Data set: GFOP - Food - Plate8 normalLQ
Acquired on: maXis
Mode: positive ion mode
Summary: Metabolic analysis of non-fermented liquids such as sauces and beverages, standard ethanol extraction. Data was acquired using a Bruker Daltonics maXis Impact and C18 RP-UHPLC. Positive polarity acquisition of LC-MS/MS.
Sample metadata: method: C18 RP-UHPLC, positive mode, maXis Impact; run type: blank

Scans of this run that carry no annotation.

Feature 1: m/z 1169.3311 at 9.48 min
#mass/charge,Abund
89.0607,39
133.0865,124
177.1125,75
245.2270,49
263.2371,96
289.2505,20
307.2634,1000
308.2663,210
309.2722,38
325.2734,22
351.2900,37
1165.3038,32
1165.8082,56
1166.3052,34

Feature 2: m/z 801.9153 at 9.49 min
#mass/charge,Abund
89.0606,75
133.0856,181
165.0913,60
177.1115,65
184.0736,783
185.0776,47
195.1228,51
245.2255,66
263.2360,92
307.2634,1000
308.2676,265
309.2745,66
772.4674,35
798.5229,53
798.8770,125
799.2169,116
799.5490,92
799.8849,34

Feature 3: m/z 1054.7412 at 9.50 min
#mass/charge,Abund
89.0606,70
95.0860,23
109.1014,23
123.1172,20
133.0860,164
177.1120,93
195.1239,25
221.1381,28
245.2262,53
263.2372,89
264.2415,23
289.2535,26
307.2632,1000
308.2670,245
309.2739,63
351.2896,25
761.4765,35
761.9736,35

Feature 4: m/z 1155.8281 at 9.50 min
#mass/charge,Abund
89.0607,39
133.0859,124
177.1125,93
221.1373,21
245.2260,50
263.2373,103
281.2486,20
289.2529,23
307.2635,1000
308.2666,212
309.2733,36
333.2785,24
351.2900,34

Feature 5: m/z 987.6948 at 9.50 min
#mass/charge,Abund
89.0604,48
133.0867,157
177.1118,89
221.1379,29
245.2251,50
263.2371,79
289.2523,25
307.2633,1000
308.2661,214
309.2753,57
311.2928,20
351.2903,27
985.3215,25
985.6704,38
986.1876,24

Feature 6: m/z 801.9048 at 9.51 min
#mass/charge,Abund
89.0606,52
95.0866,42
133.0875,174
165.0912,61
177.1124,69
184.0736,752
185.0745,35
245.2256,70
263.2363,107
307.2632,1000
308.2663,204
309.2755,62
777.5878,46
798.5331,47
798.8716,79
799.2145,141
799.5540,100
799.8862,57

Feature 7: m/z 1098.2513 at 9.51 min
#mass/charge,Abund
89.0616,40
133.0866,159
177.1125,78
195.1235,21
221.1383,28
245.2276,61
263.2360,94
289.2533,25
307.2633,1000
308.2671,190
309.2749,63
351.2882,38
805.5055,25
806.0064,37
1095.2676,25
1095.7601,24
1096.2672,26
1098.2443,257

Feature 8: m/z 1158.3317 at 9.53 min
#mass/charge,Abund
89.0609,46
133.0864,149
177.1117,95
221.1371,23
245.2255,56
263.2374,110
281.2481,28
307.2633,1000
308.2670,209
309.2725,38
333.2785,25
351.2885,36

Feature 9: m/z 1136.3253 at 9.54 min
#mass/charge,Abund
89.0606,35
133.0866,135
177.1124,77
221.1374,30
245.2256,41
263.2359,82
289.2527,26
307.2635,1000
308.2663,212
309.2729,43
333.2778,25
351.2904,34
439.3433,20

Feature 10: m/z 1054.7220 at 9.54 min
#mass/charge,Abund
89.0608,47
95.0857,24
109.1018,25
133.0864,128
177.1125,72
195.1228,21
239.1492,26
245.2252,48
263.2379,92
289.2516,23
307.2632,1000
308.2659,194
309.2747,61
351.2880,29
761.4712,26
761.9793,34
1054.7208,186

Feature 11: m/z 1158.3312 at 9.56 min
#mass/charge,Abund
89.0609,34
133.0862,142
177.1121,72
221.1391,22
245.2266,55
263.2369,102
264.2400,22
281.2475,21
289.2535,23
307.2631,1000
308.2664,219
309.2716,37
333.2797,29
351.2897,37

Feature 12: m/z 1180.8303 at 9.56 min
#mass/charge,Abund
89.0610,34
133.0864,112
177.1125,51
245.2267,59
263.2370,109
264.2416,22
281.2466,27
289.2517,25
307.2630,1000
308.2669,201
309.2718,39
333.2778,22
351.2910,44
870.5791,46
871.0793,45
871.5817,24
1177.8434,24
1180.8241,307

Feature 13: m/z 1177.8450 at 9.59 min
#mass/charge,Abund
89.0605,34
133.0861,114
177.1122,62
245.2262,56
263.2372,106
264.2408,22
281.2481,25
289.2526,25
307.2632,1000
308.2663,191
309.2742,41
333.2790,22
351.2902,37
870.5764,39
871.0782,34

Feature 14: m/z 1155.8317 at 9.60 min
#mass/charge,Abund
89.0611,42
133.0866,152
177.1124,78
221.1388,24
245.2261,43
263.2363,90
264.2422,23
281.2477,21
289.2534,26
307.2629,1000
308.2661,197
309.2733,36
333.2795,25
351.2894,32

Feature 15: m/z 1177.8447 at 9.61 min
#mass/charge,Abund
89.0609,33
133.0866,118
177.1126,76
245.2267,66
263.2367,113
281.2474,29
289.2527,27
307.2633,1000
308.2666,207
309.2731,42
325.2731,21
333.2795,24
351.2909,37
870.5803,43
871.0820,35
1177.8409,20

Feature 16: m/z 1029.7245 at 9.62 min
#mass/charge,Abund
89.0599,37
133.0862,164
175.0959,21
177.1123,89
195.1231,29
221.1362,28
245.2268,59
263.2386,76
264.2410,21
307.2630,1000
308.2668,230
309.2742,68
311.2935,23
351.2893,24
739.4634,22
739.9666,20

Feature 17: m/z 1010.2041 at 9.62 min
#mass/charge,Abund
89.0612,46
95.0868,26
133.0860,162
177.1124,83
195.1224,21
245.2256,52
263.2372,73
264.2392,20
307.2632,1000
308.2666,223
309.2755,51
311.2953,26
351.2903,32
1010.1926,234

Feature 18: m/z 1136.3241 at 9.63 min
#mass/charge,Abund
89.0608,49
133.0858,157
177.1123,91
221.1394,21
245.2266,53
263.2375,98
264.2400,20
289.2531,26
307.2634,1000
308.2669,199
309.2738,52
333.2804,22
351.2908,29

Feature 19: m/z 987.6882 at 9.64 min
#mass/charge,Abund
89.0604,67
133.0860,164
177.1116,70
195.1232,22
221.1392,22
245.2264,43
263.2368,75
307.2629,1000
308.2664,217
309.2743,55
351.2880,31
525.2852,23
985.6736,27
986.1765,21
987.6798,156

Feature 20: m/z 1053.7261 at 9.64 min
#mass/charge,Abund
89.0604,60
109.1016,23
133.0860,148
177.1129,89
245.2271,71
263.2362,101
289.2513,23
307.2630,1000
308.2664,246
309.2737,60
333.2790,23
351.2902,30
761.4742,29
761.9835,30
1053.7135,175

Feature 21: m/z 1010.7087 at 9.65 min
#mass/charge,Abund
89.0609,34
133.0860,156
177.1130,65
245.2253,54
263.2371,82
307.2632,1000
308.2668,201
309.2758,62
351.2906,29
717.9548,24
1008.6957,25
1010.6945,150

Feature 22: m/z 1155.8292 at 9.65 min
#mass/charge,Abund
89.0609,43
133.0861,133
177.1118,74
221.1380,22
245.2261,43
263.2370,92
281.2473,22
289.2512,25
307.2632,1000
308.2667,210
309.2709,42
333.2773,22
351.2896,36

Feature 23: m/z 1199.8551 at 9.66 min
#mass/charge,Abund
89.0600,42
133.0858,142
177.1118,62
195.1233,22
245.2257,68
263.2368,108
281.2486,29
289.2525,24
307.2628,1000
308.2665,205
309.2731,42
333.2791,28
345.2816,20
351.2892,40
892.5925,30
893.0894,20
1199.8524,20

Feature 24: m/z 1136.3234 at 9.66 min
#mass/charge,Abund
89.0605,42
133.0857,160
177.1117,83
221.1373,31
245.2254,45
263.2356,95
264.2387,21
289.2527,33
307.2627,1000
308.2663,217
309.2725,42
333.2788,26
345.2790,21
351.2894,40

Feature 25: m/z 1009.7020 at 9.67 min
#mass/charge,Abund
89.0602,47
133.0862,157
134.0899,21
177.1115,70
195.1231,20
245.2252,47
263.2373,83
283.2615,21
289.2534,22
307.2629,1000
308.2668,230
309.2762,64
351.2884,29
717.4509,26
717.9546,21
1009.6891,166

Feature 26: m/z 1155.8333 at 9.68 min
#mass/charge,Abund
89.0598,27
133.0862,140
177.1123,68
221.1378,26
245.2271,54
263.2366,99
281.2471,22
289.2517,29
307.2630,1000
308.2663,218
309.2726,42
333.2789,25
351.2898,35

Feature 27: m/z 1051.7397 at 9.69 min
#mass/charge,Abund
89.0607,65
133.0865,166
177.1126,91
221.1386,33
245.2274,55
263.2367,84
289.2538,21
307.2632,1000
308.2660,210
309.2775,52
351.2911,27

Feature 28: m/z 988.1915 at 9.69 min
#mass/charge,Abund
89.0597,43
133.0862,170
177.1126,82
221.1378,22
239.1496,24
245.2255,57
263.2370,83
283.1747,24
283.2621,21
289.2534,23
307.2629,1000
308.2675,219
309.2766,65
311.2959,23
351.2899,24
695.4386,23
985.6631,32
988.1819,176

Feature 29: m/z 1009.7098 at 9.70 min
#mass/charge,Abund
89.0609,43
133.0862,158
177.1134,71
195.1228,22
239.1475,22
245.2270,57
263.2367,78
307.2632,1000
308.2664,213
309.2749,68
351.2874,23
717.9504,21

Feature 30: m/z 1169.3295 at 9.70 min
#mass/charge,Abund
89.0603,34
133.0860,120
177.1127,75
245.2272,62
263.2372,97
281.2475,22
283.1766,21
289.2526,24
307.2632,1000
308.2668,213
309.2734,37
333.2776,25
351.2895,27
870.5806,20
1165.3048,37
1165.8081,49
1166.3116,29

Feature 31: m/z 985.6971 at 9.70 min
#mass/charge,Abund
89.0605,46
133.0862,170
177.1120,79
221.1402,21
239.1499,21
245.2263,52
263.2376,81
289.2549,20
307.2631,1000
308.2671,214
309.2762,64
351.2881,26

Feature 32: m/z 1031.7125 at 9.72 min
#mass/charge,Abund
89.0600,41
133.0867,164
177.1122,74
221.1369,21
239.1505,20
245.2267,55
263.2369,85
289.2540,23
307.2634,1000
308.2668,236
309.2762,52
351.2896,26
739.4625,25
1029.7028,23
1031.7031,163

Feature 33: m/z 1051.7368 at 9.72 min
#mass/charge,Abund
89.0610,68
133.0860,168
177.1117,87
221.1375,26
245.2269,44
263.2367,89
289.2532,24
307.2635,1000
308.2668,205
309.2784,52
333.2816,21
351.2899,22

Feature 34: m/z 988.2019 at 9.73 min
#mass/charge,Abund
89.0601,50
109.1018,21
133.0865,159
177.1115,81
195.1209,23
239.1501,21
245.2262,65
263.2364,95
283.1755,24
289.2538,22
307.2634,1000
308.2657,234
309.2755,59
351.2888,33
985.6675,39
986.1791,22
986.6867,20

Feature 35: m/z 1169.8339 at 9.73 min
#mass/charge,Abund
89.0614,42
133.0860,107
177.1122,71
221.1387,24
245.2265,58
263.2371,104
264.2411,23
289.2518,22
307.2632,1000
308.2661,210
309.2733,38
333.2805,24
351.2896,33
1166.3101,24

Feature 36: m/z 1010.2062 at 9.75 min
#mass/charge,Abund
89.0608,48
133.0863,152
177.1125,75
245.2264,52
263.2366,76
289.2529,22
307.2635,1000
308.2677,216
309.2731,62
311.2928,25
351.2901,27
1008.6804,23
1010.1922,149

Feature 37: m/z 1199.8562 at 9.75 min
#mass/charge,Abund
89.0609,37
133.0857,109
177.1122,71
221.1378,25
245.2255,46
263.2371,104
264.2421,21
281.2473,22
289.2531,34
307.2633,1000
308.2672,200
309.2734,37
333.2788,29
351.2890,37
439.3426,21
892.5938,26
893.0939,27
1199.8530,22

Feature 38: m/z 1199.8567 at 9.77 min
#mass/charge,Abund
89.0607,40
133.0858,138
177.1120,74
195.1231,28
245.2265,54
263.2370,109
264.2405,23
283.1755,23
289.2531,24
307.2630,1000
308.2666,216
309.2744,44
333.2794,29
351.2894,40
439.3424,27
892.5946,24
893.0924,22
1199.8588,24

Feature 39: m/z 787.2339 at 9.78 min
#mass/charge,Abund
89.0607,83
95.0864,38
109.1021,38
123.1162,35
133.0858,170
135.1175,32
165.0911,61
177.1124,67
184.0739,164
195.1246,56
239.1483,35
245.2269,80
263.2360,110
307.2630,1000
308.2661,187
309.2779,77
356.3906,38
784.5331,33

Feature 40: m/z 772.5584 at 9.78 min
#mass/charge,Abund
89.0605,40
95.0877,42
133.0864,145
135.1172,29
147.1134,28
165.0905,56
177.1107,52
184.0741,61
195.1251,30
239.1508,28
245.2257,75
263.2374,113
307.2630,1000
308.2663,197
309.2747,63
769.1813,26
769.5145,31
769.8580,28

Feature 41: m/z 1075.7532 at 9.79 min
#mass/charge,Abund
89.0607,62
133.0859,139
177.1128,78
195.1223,20
221.1371,20
239.1493,25
245.2262,55
263.2357,86
307.2633,1000
308.2667,218
309.2732,44
333.2797,23
351.2915,34
1073.7495,20

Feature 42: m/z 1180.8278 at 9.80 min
#mass/charge,Abund
89.0608,41
133.0864,129
177.1122,72
195.1233,22
245.2268,64
263.2368,105
264.2401,24
281.2462,21
289.2530,23
307.2633,1000
308.2666,246
309.2719,39
325.2738,22
351.2902,36
870.5800,38
871.0836,41
1177.8430,25
1180.8231,293

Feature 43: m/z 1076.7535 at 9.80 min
#mass/charge,Abund
89.0602,48
123.1177,20
133.0861,130
177.1124,68
239.1477,21
245.2268,59
263.2375,83
307.2633,1000
308.2664,227
309.2758,52
351.2872,29
1076.7476,174

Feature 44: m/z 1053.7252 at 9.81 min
#mass/charge,Abund
89.0608,51
133.0864,142
177.1124,86
221.1387,21
245.2258,53
263.2374,71
289.2525,22
307.2629,1000
308.2660,220
309.2749,56
351.2885,32
1053.7178,151

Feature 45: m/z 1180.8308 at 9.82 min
#mass/charge,Abund
89.0609,36
133.0862,127
177.1123,66
245.2268,62
263.2368,105
281.2472,29
289.2526,30
307.2633,1000
308.2671,199
309.2740,37
333.2793,24
351.2898,31
870.5789,42
871.0809,38
1177.8435,24
1180.8234,269

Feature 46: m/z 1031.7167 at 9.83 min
#mass/charge,Abund
89.0603,48
133.0864,128
177.1127,69
245.2256,50
263.2361,81
307.2633,1000
308.2668,206
309.2748,66
351.2905,22
1031.7024,131

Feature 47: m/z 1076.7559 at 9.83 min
#mass/charge,Abund
89.0612,36
133.0859,140
177.1125,72
245.2263,65
263.2370,82
289.2502,21
307.2632,1000
308.2659,229
309.2763,54
351.2909,37
1076.7478,173

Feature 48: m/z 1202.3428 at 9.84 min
#mass/charge,Abund
89.0601,40
133.0860,127
177.1125,82
195.1232,28
239.1495,27
245.2263,66
263.2372,101
281.2494,25
289.2512,29
307.2633,1000
308.2665,225
309.2732,43
333.2794,25
345.2782,25
351.2901,43
893.0959,27
1199.8597,26
1202.3357,310

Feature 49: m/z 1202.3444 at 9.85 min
#mass/charge,Abund
89.0610,44
133.0864,147
177.1122,71
195.1225,31
221.1374,24
239.1495,27
245.2261,49
263.2371,98
283.1763,22
289.2528,27
307.2632,1000
308.2669,217
309.2735,43
333.2772,25
351.2891,39
893.0917,24
1199.8503,26
1202.3356,284

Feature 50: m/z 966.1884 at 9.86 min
#mass/charge,Abund
89.0614,48
109.1012,24
133.0868,164
177.1131,111
221.1385,24
239.1492,20
245.2278,43
263.2381,86
264.2402,21
307.2632,1000
308.2671,248
309.2752,69
311.2942,24
351.2904,24
964.6491,24

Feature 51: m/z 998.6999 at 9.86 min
#mass/charge,Abund
89.0604,45
133.0858,146
177.1124,88
195.1248,21
239.1473,24
245.2259,45
263.2370,78
283.1757,22
307.2633,1000
308.2661,232
309.2760,86
351.2899,22
994.6885,21
995.1894,33
995.6835,39
996.1929,24
996.6827,87
997.1849,84

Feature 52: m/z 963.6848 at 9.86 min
#mass/charge,Abund
89.0612,43
133.0867,165
177.1122,89
221.1381,36
239.1493,23
245.2262,43
263.2368,73
289.2522,29
307.2632,1000
308.2668,211
309.2764,73
351.2913,22

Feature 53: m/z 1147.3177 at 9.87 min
#mass/charge,Abund
89.0612,38
133.0859,121
177.1119,74
245.2256,60
263.2366,94
289.2534,23
307.2633,1000
308.2665,200
309.2735,39
333.2800,21
351.2904,36
1143.2963,48
1143.8014,72
1144.3032,30

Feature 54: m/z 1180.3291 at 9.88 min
#mass/charge,Abund
89.0601,37
133.0862,116
177.1123,66
245.2268,44
263.2371,110
281.2479,22
289.2515,27
307.2633,1000
308.2667,207
309.2733,40
333.2794,25
351.2894,38
870.5790,44
871.0818,40
871.5819,27
1177.8439,27
1178.3480,21
1180.3220,386

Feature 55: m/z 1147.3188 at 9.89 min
#mass/charge,Abund
89.0609,38
133.0861,122
177.1118,72
221.1388,22
245.2257,51
263.2373,96
289.2528,27
307.2634,1000
308.2672,208
309.2730,42
351.2914,31
1143.3029,51
1143.8035,69
1144.3049,32

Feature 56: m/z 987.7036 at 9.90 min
#mass/charge,Abund
89.0609,42
133.0863,160
177.1124,82
195.1216,21
221.1370,27
239.1485,24
245.2266,48
263.2367,71
289.2541,23
307.2631,1000
308.2664,218
309.2766,75
351.2899,22
985.6724,31

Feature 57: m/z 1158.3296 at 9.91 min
#mass/charge,Abund
89.0606,40
133.0861,141
177.1123,74
221.1383,22
245.2268,53
263.2372,96
281.2479,21
289.2527,27
307.2631,1000
308.2664,206
309.2724,41
333.2784,21
351.2894,35

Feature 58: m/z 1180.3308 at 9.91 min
#mass/charge,Abund
89.0609,35
133.0867,121
177.1124,71
245.2263,58
263.2372,114
264.2401,23
281.2467,26
289.2536,27
307.2631,1000
308.2666,232
309.2722,40
351.2894,37
870.5784,35
871.0800,42
871.5831,29
1177.8424,23
1178.3457,22
1180.3220,380

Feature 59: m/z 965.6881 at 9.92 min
#mass/charge,Abund
89.0608,51
109.1015,23
133.0861,150
177.1125,90
195.1222,21
221.1384,23
245.2266,50
263.2373,85
289.2534,25
307.2635,1000
308.2664,246
309.2767,68
351.2897,25

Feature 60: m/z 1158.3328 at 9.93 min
#mass/charge,Abund
89.0607,44
133.0862,132
177.1125,74
221.1381,24
245.2263,48
263.2374,102
289.2525,25
307.2632,1000
308.2672,225
309.2735,38
333.2798,27
351.2885,36

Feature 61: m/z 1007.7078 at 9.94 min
#mass/charge,Abund
89.0605,49
133.0862,151
177.1117,79
245.2260,51
263.2361,85
289.2550,21
307.2631,1000
308.2668,200
309.2760,60
351.2890,29

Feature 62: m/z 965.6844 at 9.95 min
#mass/charge,Abund
89.0599,41
133.0860,150
177.1126,91
245.2264,50
263.2380,76
283.1755,22
307.2633,1000
308.2671,226
309.2772,59
351.2904,20

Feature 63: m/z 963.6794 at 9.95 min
#mass/charge,Abund
89.0604,47
133.0864,163
177.1125,85
221.1387,23
245.2265,38
263.2372,89
307.2635,1000
308.2668,199
309.2761,77
333.2777,21
351.2883,20

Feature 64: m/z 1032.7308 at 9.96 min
#mass/charge,Abund
89.0605,51
133.0860,155
177.1124,74
245.2251,48
263.2376,70
283.1750,21
289.2516,23
307.2630,1000
308.2667,242
309.2745,70
311.2933,21
351.2888,30
1032.7249,147

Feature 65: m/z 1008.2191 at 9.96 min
#mass/charge,Abund
89.0608,49
133.0861,150
177.1122,84
221.1387,24
245.2271,45
263.2367,81
289.2535,22
307.2632,1000
308.2667,201
309.2755,51
351.2913,27

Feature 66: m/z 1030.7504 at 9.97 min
#mass/charge,Abund
89.0605,53
133.0858,145
177.1120,82
239.1492,22
245.2258,59
263.2365,75
289.2524,23
307.2632,1000
308.2664,219
309.2756,59
311.2932,22
333.2794,24
351.2911,30
739.4619,21

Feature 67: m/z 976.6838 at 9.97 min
#mass/charge,Abund
89.0607,58
133.0855,146
177.1124,82
221.1400,21
239.1494,24
245.2276,41
263.2372,70
289.2513,21
307.2635,1000
308.2666,210
309.2767,93
351.2893,22
972.6698,30
973.1754,82
973.6732,57
974.1816,34
974.6710,61
975.1767,51

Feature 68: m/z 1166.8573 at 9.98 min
#mass/charge,Abund
89.0606,34
133.0860,114
177.1123,60
239.1485,31
245.2264,57
263.2367,99
281.2470,22
289.2513,23
307.2633,1000
308.2664,207
309.2728,43
333.2780,23
351.2879,32
1163.7858,34
1164.2881,42
1164.8003,63
1165.3121,63

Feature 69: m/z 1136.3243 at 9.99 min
#mass/charge,Abund
89.0606,41
133.0862,139
177.1124,94
221.1384,27
245.2267,54
263.2358,100
289.2513,27
307.2633,1000
308.2668,217
309.2741,40
333.2780,22
351.2890,35
439.3405,21

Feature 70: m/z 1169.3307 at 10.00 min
#mass/charge,Abund
89.0609,34
133.0865,124
177.1120,65
245.2260,51
263.2374,96
281.2479,23
289.2527,24
307.2632,1000
308.2666,216
309.2731,42
333.2803,21
351.2885,38
1165.3114,32
1165.8134,44
1166.3146,26

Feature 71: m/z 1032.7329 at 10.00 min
#mass/charge,Abund
89.0601,41
133.0862,136
177.1129,71
195.1222,21
221.1382,20
245.2266,46
263.2373,74
307.2631,1000
308.2670,213
309.2742,66
351.2923,21
1032.7252,157

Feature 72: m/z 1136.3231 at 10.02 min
#mass/charge,Abund
89.0607,38
133.0859,144
177.1127,74
221.1373,27
245.2264,54
263.2365,86
289.2531,21
307.2634,1000
308.2666,213
309.2722,40
333.2773,23
351.2883,39

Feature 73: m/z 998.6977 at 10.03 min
#mass/charge,Abund
89.0610,47
133.0860,140
177.1116,81
195.1223,21
221.1394,27
245.2263,53
263.2367,85
289.2523,25
307.2631,1000
308.2674,240
309.2762,70
311.2937,21
351.2908,28
995.1856,26
995.6953,34
996.1932,26
996.6860,76
997.1843,70

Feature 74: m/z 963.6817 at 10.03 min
#mass/charge,Abund
89.0607,46
109.1020,20
133.0859,174
177.1119,81
245.2264,47
263.2371,74
307.2636,1000
308.2674,218
309.2766,64
351.2885,31
960.1680,29
